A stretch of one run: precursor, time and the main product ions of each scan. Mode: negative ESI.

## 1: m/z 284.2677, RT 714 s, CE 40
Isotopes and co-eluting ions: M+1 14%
strong (>30%): 284.268
medium (5-30%): 61.987
weak (<5%): 87.566 72.246 62.554

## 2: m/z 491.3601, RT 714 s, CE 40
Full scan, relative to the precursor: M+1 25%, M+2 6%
strong (>30%): 301.796 61.987 142.641 243.490 94.110 98.325 51.514 57.417

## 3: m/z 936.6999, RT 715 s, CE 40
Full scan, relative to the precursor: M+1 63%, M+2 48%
strong (>30%): 301.795 219.764 718.020 708.844 427.191 88.023

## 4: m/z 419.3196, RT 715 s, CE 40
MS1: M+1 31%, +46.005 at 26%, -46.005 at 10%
strong (>30%): 59.012 301.785
medium (5-30%): 211.968 262.270 309.143 81.993 148.121

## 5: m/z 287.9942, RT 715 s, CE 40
strong (>30%): 59.013
medium (5-30%): 227.973 158.939
weak (<5%): 86.026

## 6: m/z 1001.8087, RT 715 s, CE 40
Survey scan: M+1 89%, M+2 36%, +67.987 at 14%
strong (>30%): 941.789
medium (5-30%): 301.798 525.155 415.135 692.894 368.351 324.086 206.249
weak (<5%): 180.221 74.047

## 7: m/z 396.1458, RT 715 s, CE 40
strong (>30%): 311.168
medium (5-30%): 61.987 183.012 301.793
weak (<5%): 259.237 59.963

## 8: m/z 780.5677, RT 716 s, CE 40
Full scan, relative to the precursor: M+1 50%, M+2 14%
strong (>30%): 61.987
medium (5-30%): 301.784 523.892 154.146 96.103

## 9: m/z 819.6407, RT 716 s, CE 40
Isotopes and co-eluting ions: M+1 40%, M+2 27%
strong (>30%): 627.524 301.795 759.617
medium (5-30%): 340.157 85.971

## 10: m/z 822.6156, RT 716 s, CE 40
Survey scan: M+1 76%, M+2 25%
strong (>30%): 61.987
medium (5-30%): 301.792 582.506 580.436
weak (<5%): 216.149 191.161

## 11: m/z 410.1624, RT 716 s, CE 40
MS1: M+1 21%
strong (>30%): 325.185
medium (5-30%): 183.012 61.987 301.805 410.164 351.433 392.240 135.923
weak (<5%): 216.818

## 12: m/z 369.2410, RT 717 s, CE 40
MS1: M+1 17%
strong (>30%): 311.166 61.987 99.008
medium (5-30%): 183.012 301.813 83.049 178.208 190.781 67.006 59.090

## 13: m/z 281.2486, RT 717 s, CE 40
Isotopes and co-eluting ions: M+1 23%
strong (>30%): 281.249
weak (<5%): 149.007

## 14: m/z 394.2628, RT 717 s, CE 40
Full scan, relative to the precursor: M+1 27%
strong (>30%): 61.987 301.811
medium (5-30%): 301.769 309.174 59.013 312.172 96.959 359.112 217.168 264.246

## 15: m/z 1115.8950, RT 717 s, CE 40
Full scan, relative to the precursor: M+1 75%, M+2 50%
strong (>30%): 1055.875
medium (5-30%): 301.798 861.386 245.976 677.037 100.898

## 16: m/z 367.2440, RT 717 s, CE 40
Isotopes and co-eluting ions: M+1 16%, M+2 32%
strong (>30%): 301.779 301.819 61.987
medium (5-30%): 109.123 77.974 163.859 135.976

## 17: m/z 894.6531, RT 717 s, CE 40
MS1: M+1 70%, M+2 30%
strong (>30%): 260.001 173.792 220.906 86.024

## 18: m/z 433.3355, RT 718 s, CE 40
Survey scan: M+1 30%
strong (>30%): 59.012
medium (5-30%): 301.780 61.987 268.836

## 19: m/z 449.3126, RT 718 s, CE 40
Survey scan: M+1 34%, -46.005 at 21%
strong (>30%): 61.987 93.483 76.413 69.045 89.958 209.443 69.843

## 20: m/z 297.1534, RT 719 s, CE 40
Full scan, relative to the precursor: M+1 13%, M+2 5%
strong (>30%): 297.153 183.011
medium (5-30%): 184.019
weak (<5%): 197.028 216.010 123.134 201.783

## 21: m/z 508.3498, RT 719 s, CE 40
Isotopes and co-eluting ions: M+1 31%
strong (>30%): 61.987
medium (5-30%): 59.013 301.798 476.871 355.809 467.843 429.463

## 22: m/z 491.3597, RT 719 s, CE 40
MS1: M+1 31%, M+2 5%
strong (>30%): 301.782 75.147 55.504 58.038 50.427 128.900 81.466

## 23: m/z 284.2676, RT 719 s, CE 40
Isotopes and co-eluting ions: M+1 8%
strong (>30%): 284.267
weak (<5%): 70.652 79.120

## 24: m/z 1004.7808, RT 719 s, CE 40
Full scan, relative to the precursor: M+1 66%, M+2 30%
strong (>30%): 944.791 301.799 391.197 193.971
medium (5-30%): 162.847 117.912

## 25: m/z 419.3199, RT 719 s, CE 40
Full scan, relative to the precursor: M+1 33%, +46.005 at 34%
strong (>30%): 59.012 301.793
medium (5-30%): 305.195 160.969 274.948 55.918

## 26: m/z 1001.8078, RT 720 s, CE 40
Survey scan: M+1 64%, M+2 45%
strong (>30%): 941.785
medium (5-30%): 301.781 687.486
weak (<5%): 782.142 374.221 842.049 233.156 172.223 158.048

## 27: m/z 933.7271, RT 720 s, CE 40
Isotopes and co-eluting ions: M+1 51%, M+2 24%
strong (>30%): 741.613 873.704 301.797
medium (5-30%): 667.033 85.981

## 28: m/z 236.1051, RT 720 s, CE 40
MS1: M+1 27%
strong (>30%): 236.105 177.091
medium (5-30%): 192.114 59.013 79.956 124.970 120.074 51.000

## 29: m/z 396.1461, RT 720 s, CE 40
strong (>30%): 311.169 183.011
medium (5-30%): 61.987 301.811 396.147 301.768 109.113

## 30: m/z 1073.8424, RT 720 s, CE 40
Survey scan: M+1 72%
strong (>30%): 1013.826
medium (5-30%): 997.798 941.782 301.795 980.982 538.247 731.380 874.039 534.608 658.697

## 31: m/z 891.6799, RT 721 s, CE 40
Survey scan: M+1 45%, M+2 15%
strong (>30%): 699.557 741.611 301.786 601.871 123.010 136.838 142.051 89.913 168.086

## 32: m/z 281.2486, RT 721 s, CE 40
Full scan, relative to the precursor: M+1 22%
strong (>30%): 281.249
weak (<5%): 61.987

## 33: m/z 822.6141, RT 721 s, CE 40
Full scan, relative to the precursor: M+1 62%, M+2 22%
strong (>30%): 61.987
weak (<5%): 301.802 768.625 168.790

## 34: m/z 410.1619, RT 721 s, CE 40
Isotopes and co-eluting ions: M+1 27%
strong (>30%): 325.184
medium (5-30%): 183.011 301.802 61.987 410.164
weak (<5%): 59.063 154.872

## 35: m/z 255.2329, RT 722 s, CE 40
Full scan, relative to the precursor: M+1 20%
strong (>30%): 255.233
weak (<5%): 105.025

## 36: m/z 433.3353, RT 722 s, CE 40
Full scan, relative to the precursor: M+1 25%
strong (>30%): 59.013
medium (5-30%): 301.792 61.987 146.966 101.963 326.236 306.269 323.310
weak (<5%): 293.728 50.956

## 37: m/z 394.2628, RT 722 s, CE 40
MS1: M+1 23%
strong (>30%): 61.987
medium (5-30%): 59.013 309.173 96.959 312.169 301.778 326.187 169.053 337.155 253.938

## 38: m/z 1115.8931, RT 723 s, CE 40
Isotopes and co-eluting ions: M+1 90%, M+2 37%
strong (>30%): 1055.871
medium (5-30%): 1025.826
weak (<5%): 460.340 301.779 1059.244

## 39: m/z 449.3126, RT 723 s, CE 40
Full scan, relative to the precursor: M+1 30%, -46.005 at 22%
strong (>30%): 301.794 164.838 370.346 86.079 361.392 218.275 359.073 55.982

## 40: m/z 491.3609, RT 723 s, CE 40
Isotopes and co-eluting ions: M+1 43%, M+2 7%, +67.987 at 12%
strong (>30%): 301.814 153.893 103.078 107.049 70.072

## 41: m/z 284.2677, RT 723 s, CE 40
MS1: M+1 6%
strong (>30%): 284.268
weak (<5%): 254.002 167.808 94.881 61.987 244.293

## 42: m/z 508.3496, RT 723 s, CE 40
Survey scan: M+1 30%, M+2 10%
strong (>30%): 61.987
medium (5-30%): 59.013 301.800 241.000

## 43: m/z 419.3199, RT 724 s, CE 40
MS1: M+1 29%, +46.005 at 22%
strong (>30%): 59.013 301.792 61.987
medium (5-30%): 400.085 122.939 95.854 67.075 59.940

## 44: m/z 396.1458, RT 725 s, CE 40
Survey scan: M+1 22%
strong (>30%): 311.169 183.011
medium (5-30%): 301.778 61.987 396.149
weak (<5%): 261.073 262.795 248.162

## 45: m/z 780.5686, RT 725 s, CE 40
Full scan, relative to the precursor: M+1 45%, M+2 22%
strong (>30%): 61.987 301.800
medium (5-30%): 305.897 204.233 256.186

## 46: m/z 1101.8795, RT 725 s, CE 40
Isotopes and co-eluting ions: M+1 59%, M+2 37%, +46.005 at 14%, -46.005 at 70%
strong (>30%): 1055.870
medium (5-30%): 301.784 1089.965 426.180

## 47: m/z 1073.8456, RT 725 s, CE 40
strong (>30%): 1013.825
medium (5-30%): 941.791 997.789 301.773 759.536
weak (<5%): 697.123 301.814 697.254 342.946 101.962

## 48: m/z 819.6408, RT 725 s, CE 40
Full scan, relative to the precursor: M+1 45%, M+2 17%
strong (>30%): 627.523 301.783 759.614
medium (5-30%): 124.027 316.832 67.073 439.863 90.027

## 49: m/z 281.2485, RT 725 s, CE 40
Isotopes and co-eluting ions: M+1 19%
strong (>30%): 281.248
weak (<5%): 208.972

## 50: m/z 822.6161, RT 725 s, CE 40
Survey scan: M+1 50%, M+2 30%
strong (>30%): 61.987
medium (5-30%): 301.803
weak (<5%): 266.153 454.957 396.680

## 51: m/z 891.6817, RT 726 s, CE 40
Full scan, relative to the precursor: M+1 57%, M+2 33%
strong (>30%): 301.811 699.561 301.769 741.605 831.652
medium (5-30%): 89.884

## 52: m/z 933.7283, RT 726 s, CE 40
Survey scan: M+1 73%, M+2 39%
strong (>30%): 741.609 873.706
medium (5-30%): 301.803 613.497 156.799

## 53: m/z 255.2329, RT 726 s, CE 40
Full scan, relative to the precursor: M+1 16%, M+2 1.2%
strong (>30%): 255.233
weak (<5%): 255.296

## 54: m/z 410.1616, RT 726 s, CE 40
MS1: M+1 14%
strong (>30%): 325.184
medium (5-30%): 183.011 61.987 301.785 410.162
weak (<5%): 315.112 378.115 67.003

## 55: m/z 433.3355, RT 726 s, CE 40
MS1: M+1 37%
strong (>30%): 59.013
medium (5-30%): 61.987 301.807
weak (<5%): 419.976 209.876 118.975

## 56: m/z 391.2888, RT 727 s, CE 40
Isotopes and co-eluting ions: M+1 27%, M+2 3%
strong (>30%): 59.013

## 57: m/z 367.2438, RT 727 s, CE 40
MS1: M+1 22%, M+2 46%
strong (>30%): 301.781 61.987 194.061

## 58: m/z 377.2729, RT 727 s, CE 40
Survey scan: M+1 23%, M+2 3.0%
strong (>30%): 301.793 61.987 205.886 108.871

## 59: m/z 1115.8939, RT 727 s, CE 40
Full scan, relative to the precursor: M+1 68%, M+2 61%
strong (>30%): 1055.872
medium (5-30%): 1025.823
weak (<5%): 801.577

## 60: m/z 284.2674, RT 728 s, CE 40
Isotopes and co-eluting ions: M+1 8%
strong (>30%): 284.268
weak (<5%): 95.848 73.305 120.457 270.626 130.228 91.449 174.060 235.474 70.421

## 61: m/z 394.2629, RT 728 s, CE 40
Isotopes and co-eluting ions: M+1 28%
strong (>30%): 61.987 309.173
medium (5-30%): 59.013 96.959 301.785 312.169 216.058 60.916 146.965 333.092

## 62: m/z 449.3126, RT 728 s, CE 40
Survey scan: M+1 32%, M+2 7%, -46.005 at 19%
strong (>30%): 72.682 84.400 121.522

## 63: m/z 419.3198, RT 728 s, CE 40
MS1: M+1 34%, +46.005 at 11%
strong (>30%): 59.013 301.798
medium (5-30%): 95.870 262.092 61.987

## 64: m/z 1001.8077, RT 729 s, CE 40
strong (>30%): 941.786
medium (5-30%): 301.798 687.482 832.379 718.417 373.851
weak (<5%): 346.113 182.126 869.049 337.875

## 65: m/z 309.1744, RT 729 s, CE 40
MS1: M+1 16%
strong (>30%): 309.175 96.959
medium (5-30%): 79.956
weak (<5%): 95.951 113.903 301.781 93.917

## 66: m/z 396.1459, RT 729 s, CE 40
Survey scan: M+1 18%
strong (>30%): 311.169
medium (5-30%): 183.011 301.788 61.987 396.146
weak (<5%): 78.044 221.804

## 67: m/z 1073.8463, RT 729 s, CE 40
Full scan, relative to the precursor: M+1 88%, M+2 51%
strong (>30%): 1013.825
medium (5-30%): 997.799 941.783 759.528
weak (<5%): 1015.816

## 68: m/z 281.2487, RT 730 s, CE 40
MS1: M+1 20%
strong (>30%): 281.249
weak (<5%): 281.175

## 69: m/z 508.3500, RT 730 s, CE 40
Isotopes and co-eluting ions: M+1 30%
strong (>30%): 61.987 301.776 301.817 59.013
medium (5-30%): 449.725 215.811 131.044 113.126 69.982 73.103

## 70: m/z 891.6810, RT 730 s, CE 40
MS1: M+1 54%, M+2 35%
strong (>30%): 699.562 741.602 831.658 735.112
medium (5-30%): 176.963 215.034 137.933 107.991

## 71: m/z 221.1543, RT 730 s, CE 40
strong (>30%): 221.154
weak (<5%): 61.987 139.005 96.959 181.025 215.004 68.056 102.951 207.139 133.076

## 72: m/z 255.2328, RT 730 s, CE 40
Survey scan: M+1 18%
strong (>30%): 255.233
weak (<5%): 191.059

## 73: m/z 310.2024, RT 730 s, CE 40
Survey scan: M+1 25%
strong (>30%): 98.024
medium (5-30%): 96.959 266.213 248.201 301.804 301.771 94.069 86.023

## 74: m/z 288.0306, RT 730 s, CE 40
strong (>30%): 59.013
medium (5-30%): 203.973 227.973 158.938

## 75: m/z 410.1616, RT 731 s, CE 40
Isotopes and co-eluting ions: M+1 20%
strong (>30%): 325.184 183.011
medium (5-30%): 301.796 61.987 410.162
weak (<5%): 184.019 304.248 128.841 67.011 131.894

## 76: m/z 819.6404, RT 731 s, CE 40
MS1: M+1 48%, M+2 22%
strong (>30%): 627.525 759.614 301.790
medium (5-30%): 298.873 475.741 802.727 218.948 62.951 66.044 158.103

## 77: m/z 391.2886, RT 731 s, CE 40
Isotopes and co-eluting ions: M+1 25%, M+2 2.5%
strong (>30%): 59.013

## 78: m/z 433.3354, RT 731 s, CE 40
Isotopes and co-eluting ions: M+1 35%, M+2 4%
strong (>30%): 59.012
weak (<5%): 301.797 204.784 224.864

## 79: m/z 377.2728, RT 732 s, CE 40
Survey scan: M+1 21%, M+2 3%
strong (>30%): 301.804 301.771 170.005 82.010 215.951 62.990 66.052 208.869

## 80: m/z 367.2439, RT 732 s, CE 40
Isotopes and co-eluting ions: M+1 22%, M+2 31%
strong (>30%): 61.987 280.952 301.769 120.899 159.807 194.067

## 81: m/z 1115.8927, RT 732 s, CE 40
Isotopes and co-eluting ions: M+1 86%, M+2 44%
strong (>30%): 1055.872
medium (5-30%): 1025.827
weak (<5%): 301.790

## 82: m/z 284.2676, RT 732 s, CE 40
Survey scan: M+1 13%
strong (>30%): 284.268
weak (<5%): 214.889 264.143

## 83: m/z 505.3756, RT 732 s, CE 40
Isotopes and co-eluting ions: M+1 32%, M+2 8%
strong (>30%): 59.013
medium (5-30%): 445.355

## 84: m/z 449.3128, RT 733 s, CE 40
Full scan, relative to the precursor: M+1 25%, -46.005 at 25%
strong (>30%): 300.319 301.799 396.926 397.058 118.117

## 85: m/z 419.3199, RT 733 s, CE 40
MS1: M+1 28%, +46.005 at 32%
strong (>30%): 59.013 301.777
medium (5-30%): 61.987 301.813 311.102 270.917 137.051

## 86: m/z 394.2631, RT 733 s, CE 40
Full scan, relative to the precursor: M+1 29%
strong (>30%): 61.987 309.174
medium (5-30%): 59.013 96.959 301.789 312.172 86.023 60.016 362.872 249.152

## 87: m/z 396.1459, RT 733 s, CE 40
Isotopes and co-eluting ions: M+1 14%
strong (>30%): 311.169
medium (5-30%): 183.012 61.987 396.142 301.779
weak (<5%): 301.813 104.883 193.179

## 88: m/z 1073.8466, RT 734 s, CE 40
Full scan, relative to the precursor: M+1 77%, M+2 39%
strong (>30%): 1013.825
medium (5-30%): 997.791 301.782 759.522 941.788
weak (<5%): 1015.806 509.235 175.029

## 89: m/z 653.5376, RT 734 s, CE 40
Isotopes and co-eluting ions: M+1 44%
strong (>30%): 59.013 301.811
medium (5-30%): 301.769 110.009 138.086 58.072

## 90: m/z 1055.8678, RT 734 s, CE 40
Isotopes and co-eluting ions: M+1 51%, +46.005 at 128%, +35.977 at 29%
strong (>30%): 1055.872
medium (5-30%): 1025.825
weak (<5%): 301.791 801.577 478.711 539.576 393.169

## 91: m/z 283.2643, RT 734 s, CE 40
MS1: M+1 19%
strong (>30%): 283.264
weak (<5%): 283.190

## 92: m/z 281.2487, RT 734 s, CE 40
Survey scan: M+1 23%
strong (>30%): 281.249
weak (<5%): 149.061

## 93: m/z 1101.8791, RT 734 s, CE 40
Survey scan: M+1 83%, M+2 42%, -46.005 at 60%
strong (>30%): 1055.870
medium (5-30%): 1025.835 301.776 613.927 301.807 195.135 913.024

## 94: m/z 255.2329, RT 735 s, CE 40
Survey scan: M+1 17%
strong (>30%): 255.233
weak (<5%): 255.168

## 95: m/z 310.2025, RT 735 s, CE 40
strong (>30%): 98.024
medium (5-30%): 96.959 266.212 248.202 301.798

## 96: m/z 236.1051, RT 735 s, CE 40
strong (>30%): 236.105 177.091
medium (5-30%): 192.115 59.013 79.956 150.901 222.926

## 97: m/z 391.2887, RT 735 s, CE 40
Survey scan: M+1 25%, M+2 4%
strong (>30%): 59.013

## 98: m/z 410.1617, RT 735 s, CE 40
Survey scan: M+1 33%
strong (>30%): 325.185 183.011
medium (5-30%): 61.987 301.796 410.163

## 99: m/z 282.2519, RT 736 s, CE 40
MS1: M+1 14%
strong (>30%): 282.252
weak (<5%): 74.991 96.996

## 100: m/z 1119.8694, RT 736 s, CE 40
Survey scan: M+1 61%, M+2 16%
strong (>30%): 1059.872
medium (5-30%): 301.777 301.813 922.967 278.224

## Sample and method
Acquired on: Thermo Q Exactive HF hybrid Orbitrap
Run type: blank
Data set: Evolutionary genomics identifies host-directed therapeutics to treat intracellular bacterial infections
